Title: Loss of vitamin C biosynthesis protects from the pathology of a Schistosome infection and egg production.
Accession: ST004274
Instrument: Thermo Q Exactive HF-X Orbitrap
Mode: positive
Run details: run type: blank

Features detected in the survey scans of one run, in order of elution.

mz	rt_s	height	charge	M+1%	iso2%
118.082	322	1.1e5	-	-	-
133.099	322	1.1e5	-	-	-
159.076	322	5.9e4	-	-	-
504.824	323	3.1e5	-	-	-
494.868	323	2.1e5	-	-	-
313.142	323	2.0e5	-	-	-
463.145	323	2.0e5	-	-	-
368.041	323	2.0e5	-	-	-
622.793	323	1.9e5	-	-	-
411.908	323	1.7e5	-	-	-
141.065	323	1.4e5	-	-	-
276.143	323	1.4e5	-	-	-
695.356	323	1.1e5	-	-	-
132.092	323	1.0e5	-	-	-
213.093	323	9.9e4	-	-	-
215.102	323	8.7e4	-	-	-
778.727	323	8.4e4	-	-	-
77.882	323	6.1e4	-	-	-
290.876	324	7.9e5	-	-	-
172.907	324	5.6e5	-	-	-
204.123	324	4.4e5	-	-	-
239.098	324	3.8e5	-	-	-
488.848	324	3.0e5	-	-	-
212.100	324	2.8e5	-	-	-
370.879	324	2.4e5	-	-	-
175.107	324	2.0e5	-	-	-
384.005	324	1.7e5	-	-	-
294.154	324	1.7e5	-	-	-
354.904	324	1.4e5	-	-	-
384.015	324	1.2e5	-	-	-
309.912	324	1.1e5	-	-	-
395.930	324	1.0e5	-	-	-
660.759	324	9.0e4	-	-	-
144.065	324	8.1e4	-	-	-
228.231	324	7.0e4	-	-	-
512.839	324	6.8e4	-	-	-
156.933	325	1.2e6	-	-	-
510.842	325	3.4e5	-	-	-
306.850	325	2.2e5	-	-	-
214.098	325	1.8e5	-	-	-
126.055	325	1.7e5	-	-	-
434.962	325	1.5e5	-	-	-
646.783	325	8.9e4	-	-	-
268.016	325	7.9e4	-	-	-
410.843	325	7.5e4	-	-	-
181.985	326	3.0e5	-	-	-
606.818	326	2.3e5	-	-	-
87.026	326	2.3e5	-	-	-
118.065	326	2.0e5	-	-	-
277.961	326	2.0e5	-	-	-
472.873	326	2.0e5	-	-	-
201.086	326	2.0e5	-	-	-
292.875	326	1.3e5	-	-	-
470.016	326	1.0e5	-	-	-
104.053	327	9.8e5	-	-	-
242.044	327	6.0e5	-	-	-
392.872	327	5.5e5	-	-	-
376.898	327	3.4e5	-	-	-
212.089	327	3.0e5	-	-	-
146.980	327	2.7e5	-	-	-
644.785	327	2.5e5	-	-	-
80.049	327	2.5e5	-	-	-
172.040	327	2.5e5	-	-	-
740.763	327	2.3e5	-	-	-
260.924	327	2.2e5	-	-	-
628.811	327	2.2e5	-	-	-
756.737	327	1.8e5	-	-	-
724.788	327	1.7e5	-	-	-
542.789	327	1.6e5	-	-	-
762.755	327	1.6e5	-	-	-
352.046	327	1.5e5	-	-	-
276.900	327	1.3e5	-	-	-
758.735	327	1.3e5	-	-	-
490.845	327	1.2e5	-	-	-
612.837	327	1.2e5	-	-	-
225.097	327	9.8e4	-	-	-
742.759	327	9.8e4	-	-	-
520.799	327	9.6e4	-	-	-
528.812	327	9.4e4	-	-	-
638.767	327	9.2e4	-	-	-
208.075	327	8.3e4	-	-	-
118.094	327	7.7e4	-	-	-
343.189	327	7.2e4	-	-	-
288.982	328	3.4e5	-	-	-
408.846	328	3.3e5	-	-	-
102.055	328	3.0e5	-	-	-
236.947	328	2.6e5	-	-	-
526.815	328	2.6e5	-	-	-
146.060	328	2.2e5	-	-	-
159.091	328	1.1e5	-	-	-
242.959	328	1.0e5	-	-	-
132.094	328	8.2e4	-	-	-
227.036	330	3.8e5	-	-	-
132.105	330	3.4e5	-	-	-
273.005	330	3.2e5	-	-	-
149.023	330	2.6e5	-	-	-
231.991	330	2.3e5	-	-	-
252.921	330	2.2e5	-	-	-
154.083	330	2.1e5	-	-	-
150.062	330	2.0e5	-	-	-
368.029	330	1.5e5	-	-	-
349.948	330	1.2e5	-	-	-
385.152	330	1.1e5	-	-	-
201.017	331	6.3e5	-	-	-
375.097	331	4.7e5	-	-	-
391.071	331	3.3e5	-	-	-
293.938	331	3.1e5	-	-	-
206.100	331	2.6e5	-	-	-
94.045	331	2.5e5	-	-	-
244.063	331	2.3e5	-	-	-
335.105	331	2.3e5	-	-	-
240.961	331	2.0e5	-	-	-
419.314	331	1.7e5	-	-	-
247.965	331	1.6e5	-	-	-
726.946	331	1.2e5	-	-	-
143.081	331	1.0e5	-	-	-
383.217	331	7.9e4	-	-	-
370.200	332	8.3e5	-	-	-
122.081	332	6.9e5	-	-	-
160.042	332	6.6e5	-	-	-
258.021	332	6.3e5	-	-	-
395.031	332	3.5e5	-	-	-
497.027	332	3.0e5	-	-	-
513.001	332	2.8e5	-	-	-
189.073	332	2.2e5	-	-	-
231.097	332	1.5e5	-	-	-
139.988	332	9.7e4	-	-	-
379.057	333	6.8e5	-	-	-
216.995	333	4.9e5	-	-	-
443.194	333	3.7e5	-	-	-
417.012	333	2.9e5	-	-	-
395.021	333	2.6e5	-	-	-
187.107	333	1.9e5	-	-	-
114.037	333	1.6e5	-	-	-
114.055	333	1.4e5	-	-	-
213.094	333	1.4e5	-	-	-
410.995	333	1.2e5	-	-	-
222.054	334	6.0e5	-	-	-
302.101	334	5.3e5	-	-	-
183.061	334	3.2e5	-	-	-
217.118	334	3.0e5	-	-	-
159.112	334	1.9e5	-	-	-
617.155	335	5.1e5	-	-	-
138.055	335	3.0e5	-	-	-
315.017	335	2.4e5	-	-	-
342.169	335	2.3e5	-	-	-
283.069	336	1.1e6	-	-	-
239.125	336	1.1e6	-	-	-
543.112	336	9.7e5	-	-	-
199.001	336	7.8e5	-	-	-
535.118	336	5.9e5	-	-	-
166.051	336	4.1e5	-	-	-
500.174	336	3.5e5	-	-	-
633.128	338	4.8e5	-	-	-
515.150	338	4.2e5	-	-	-
268.103	338	3.9e5	-	-	-
537.141	338	3.5e5	-	-	-
84.044	338	2.9e5	-	-	-
182.031	338	2.7e5	-	-	-
501.169	338	2.5e5	-	-	-
128.070	338	2.0e5	-	-	-
239.095	339	1.1e6	-	-	-
521.167	339	6.8e5	-	-	-
199.180	339	1.9e5	-	-	-
299.043	340	1.0e6	-	-	-
388.156	340	1.0e6	-	-	-
318.079	340	8.6e5	-	-	-
533.123	340	8.4e5	-	-	-
759.265	340	6.8e5	-	-	-
118.122	340	3.7e5	-	-	-
223.063	340	3.1e5	-	-	-
356.184	341	1.1e6	-	-	-
265.102	341	8.6e5	-	-	-
477.184	341	7.9e5	-	-	-
477.010	341	4.6e5	-	-	-
607.237	341	3.7e5	2	86	-
991.355	341	3.4e5	-	-	-
77.826	341	2.9e5	-	-	-
77.871	341	2.7e5	-	-	-
77.814	341	2.4e5	-	-	-
753.255	342	1.3e6	1	56	23
237.090	342	8.1e5	-	-	-
503.200	342	7.0e5	-	-	-
152.037	342	6.8e5	-	-	-
225.427	342	6.8e5	-	-	-
97.076	342	4.8e5	-	-	-
99.092	342	3.2e5	-	-	-
119.300	342	3.2e5	-	-	-
499.241	342	3.1e5	-	-	-
102.091	342	2.9e5	-	-	-
77.882	342	2.2e5	-	-	-
136.061	343	1.3e6	-	-	-
225.424	343	1.1e6	-	-	-
739.280	343	1.0e6	1	43	-
221.095	343	7.9e5	-	-	-
953.401	343	6.4e5	-	-	-
300.470	343	4.9e5	-	-	-
119.299	343	3.5e5	-	-	-
446.118	343	2.5e5	-	-	-
115.086	343	2.3e5	-	-	-
240.082	344	1.2e6	-	-	-
238.135	344	1.1e6	-	-	-
247.166	344	3.8e5	-	-	-
284.163	344	3.1e5	-	-	-
74.097	344	2.8e5	-	-	-
139.050	345	1.4e6	-	-	-
230.113	345	5.9e5	-	-	-
710.273	345	4.5e5	-	-	-
207.097	345	4.2e5	-	-	-
84.044	345	3.3e5	-	-	-
84.081	345	2.2e5	-	-	-
360.179	347	8.7e5	-	-	-
244.128	347	8.0e5	-	-	-
213.123	347	6.3e5	-	-	-
472.174	347	5.7e5	-	-	-
239.125	347	4.4e5	-	-	-
443.194	347	4.2e5	-	-	-
270.147	347	3.2e5	-	-	-
170.092	347	2.6e5	-	-	-
145.133	347	1.9e5	-	-	-
208.169	347	1.5e5	-	-	-
239.176	348	5.1e5	-	-	-
342.168	348	3.9e5	-	-	-
194.102	348	3.1e5	-	-	-
159.076	348	1.1e5	-	-	-
112.050	349	1.5e6	-	-	-
244.092	349	4.7e5	-	-	-
210.123	349	1.2e5	-	-	-
150.112	349	1.1e5	-	-	-
163.071	349	9.0e4	-	-	-
212.099	350	8.2e5	-	-	-
130.050	350	5.3e5	-	-	-
212.151	350	3.5e5	-	-	-
194.084	350	3.4e5	-	-	-
243.052	350	3.1e5	-	-	-
214.098	350	2.8e5	-	-	-
116.093	350	2.2e5	-	-	-
663.451	350	2.0e5	-	-	-
213.094	350	1.9e5	-	-	-
226.180	350	1.6e5	-	-	-
212.113	350	1.3e5	-	-	-
109.101	350	1.1e5	-	-	-
118.064	351	2.7e5	-	-	-
314.195	351	2.1e5	-	-	-
383.217	351	1.7e5	-	-	-
212.077	351	1.2e5	-	-	-
162.076	351	9.2e4	-	-	-
146.117	352	6.2e5	-	-	-
70.066	352	3.9e5	-	-	-
152.056	352	3.8e5	-	-	-
118.062	352	2.5e5	-	-	-
717.059	352	2.0e5	-	-	-
709.071	352	1.7e5	-	-	-
207.017	352	1.4e5	-	-	-
204.086	352	8.2e4	-	-	-
82.052	352	7.2e4	-	-	-
166.053	353	1.1e6	-	-	-
112.895	353	4.0e5	-	-	-
230.139	353	3.5e5	-	-	-
715.061	353	3.1e5	-	-	-
147.112	353	1.7e5	-	-	-
98.919	353	1.5e5	-	-	-
252.048	353	1.1e5	-	-	-
195.122	353	9.4e4	-	-	-
185.092	353	9.3e4	-	-	-
313.175	353	9.3e4	-	-	-
713.065	355	3.1e5	-	-	-
711.067	355	3.0e5	-	-	-
82.945	355	2.1e5	-	-	-
130.086	355	1.9e5	-	-	-
162.148	355	1.7e5	-	-	-
284.221	355	1.7e5	-	-	-
257.149	355	1.6e5	-	-	-
292.035	355	1.5e5	-	-	-
136.087	355	1.3e5	-	-	-
209.055	355	1.2e5	-	-	-
173.092	355	1.1e5	-	-	-
370.295	355	9.0e4	-	-	-
193.133	355	9.0e4	-	-	-
205.104	355	8.4e4	-	-	-
244.190	355	7.9e4	-	-	-
103.054	355	6.3e4	-	-	-
477.203	356	1.2e6	-	-	-
136.075	356	6.2e5	-	-	-
212.102	356	5.7e5	-	-	-
96.922	356	5.7e5	-	-	-
165.054	356	5.7e5	-	-	-
123.044	356	4.2e5	-	-	-
205.082	356	3.1e5	-	-	-
183.084	356	2.3e5	-	-	-
212.105	356	1.8e5	-	-	-
95.049	356	1.3e5	-	-	-
141.065	356	6.9e4	-	-	-
140.106	356	6.3e4	-	-	-
128.070	357	3.0e5	-	-	-
159.112	357	2.0e5	-	-	-
248.058	357	1.7e5	-	-	-
144.065	357	1.4e5	-	-	-
114.893	357	1.3e5	-	-	-
698.254	357	8.6e4	-	-	-
92.057	357	7.8e4	-	-	-
241.154	357	7.2e4	-	-	-
403.178	357	5.7e4	-	-	-
234.076	359	1.2e6	1	7	-
327.157	359	5.9e5	-	-	-
316.211	359	5.2e5	-	-	-
637.304	359	4.0e5	1	37	-
227.086	359	2.1e5	-	-	-
332.330	359	1.6e5	-	-	-
304.299	359	1.1e5	-	-	-
170.096	359	1.0e5	-	-	-
204.134	360	2.3e5	-	-	-
113.071	360	2.2e5	-	-	-
187.126	360	1.9e5	-	-	-
195.087	360	1.8e5	-	-	-
502.372	360	1.2e5	-	-	-
243.060	360	1.1e5	-	-	-
81.070	360	1.1e5	-	-	-
87.100	360	6.4e4	-	-	-
131.081	362	1.4e5	-	-	-
590.424	362	8.5e4	-	-	-
116.047	363	9.3e5	-	-	-
119.049	363	1.9e5	-	-	-
147.044	363	1.3e5	-	-	-
458.346	363	1.2e5	-	-	-
121.065	363	1.2e5	-	-	-
176.128	363	9.1e4	-	-	-
161.092	363	5.0e4	-	-	-
112.099	364	1.6e5	-	-	-
262.201	364	1.5e5	-	-	-
215.102	364	7.0e4	-	-	-
138.066	364	6.6e4	-	-	-
353.115	365	1.2e6	1	22	-
112.087	365	1.2e6	-	-	-
125.071	365	3.6e5	-	-	-
157.097	365	2.7e5	-	-	-
252.143	365	2.6e5	-	-	-
152.047	365	2.5e5	-	-	-
115.086	365	2.3e5	-	-	-
328.161	365	1.6e5	-	-	-
778.515	365	1.6e5	-	-	-
236.148	365	1.4e5	-	-	-
155.081	365	1.2e5	-	-	-
126.102	365	1.1e5	-	-	-
146.980	365	9.2e4	-	-	-
186.034	365	8.1e4	-	-	-
554.439	365	6.8e4	-	-	-
209.153	365	5.3e4	-	-	-
102.034	365	4.1e4	-	-	-
165.054	366	3.6e5	-	-	-
117.067	366	2.8e5	-	-	-
546.399	366	1.3e5	-	-	-
98.060	366	9.3e4	-	-	-
115.050	366	7.0e4	-	-	-
171.149	367	1.3e6	-	-	-
309.126	367	2.2e5	-	-	-
130.086	367	2.2e5	-	-	-
101.071	367	1.5e5	-	-	-
82.065	367	9.9e4	-	-	-
116.053	367	8.3e4	-	-	-
118.084	368	2.6e5	-	-	-
96.064	368	1.1e5	-	-	-
391.071	368	1.0e5	-	-	-
96.081	368	9.1e4	-	-	-
160.042	368	7.3e4	-	-	-
344.227	368	5.2e4	-	-	-
116.047	370	1.2e6	-	-	-
116.067	370	5.7e5	-	-	-
166.107	370	1.5e5	-	-	-
229.033	370	9.9e4	-	-	-
194.154	370	9.3e4	-	-	-
112.075	370	9.0e4	-	-	-
77.813	370	5.4e4	-	-	-
116.068	371	9.3e5	-	-	-
202.180	371	4.5e5	-	-	-
414.320	371	1.2e5	-	-	-
198.123	371	1.2e5	-	-	-
375.098	371	9.9e4	-	-	-
116.074	372	9.1e5	-	-	-
213.059	372	1.2e5	-	-	-
170.096	372	8.6e4	-	-	-
430.242	373	1.7e5	-	-	-
134.146	373	7.5e4	-	-	-
225.195	373	7.3e4	-	-	-
123.044	374	1.4e5	-	-	-
154.026	374	1.3e5	-	-	-
698.253	374	7.7e4	-	-	-
114.091	375	6.8e5	-	-	-
76.039	375	1.7e5	-	-	-
110.060	375	1.1e5	-	-	-
370.294	375	5.8e4	-	-	-
160.034	376	2.8e5	-	-	-
447.115	376	2.6e5	-	-	-
80.049	376	2.4e5	-	-	-
109.076	376	2.2e5	-	-	-
87.092	376	1.6e5	-	-	-
373.097	376	7.5e4	-	-	-
77.847	376	7.0e4	-	-	-
313.175	376	6.6e4	-	-	-
355.172	378	3.3e5	-	-	-
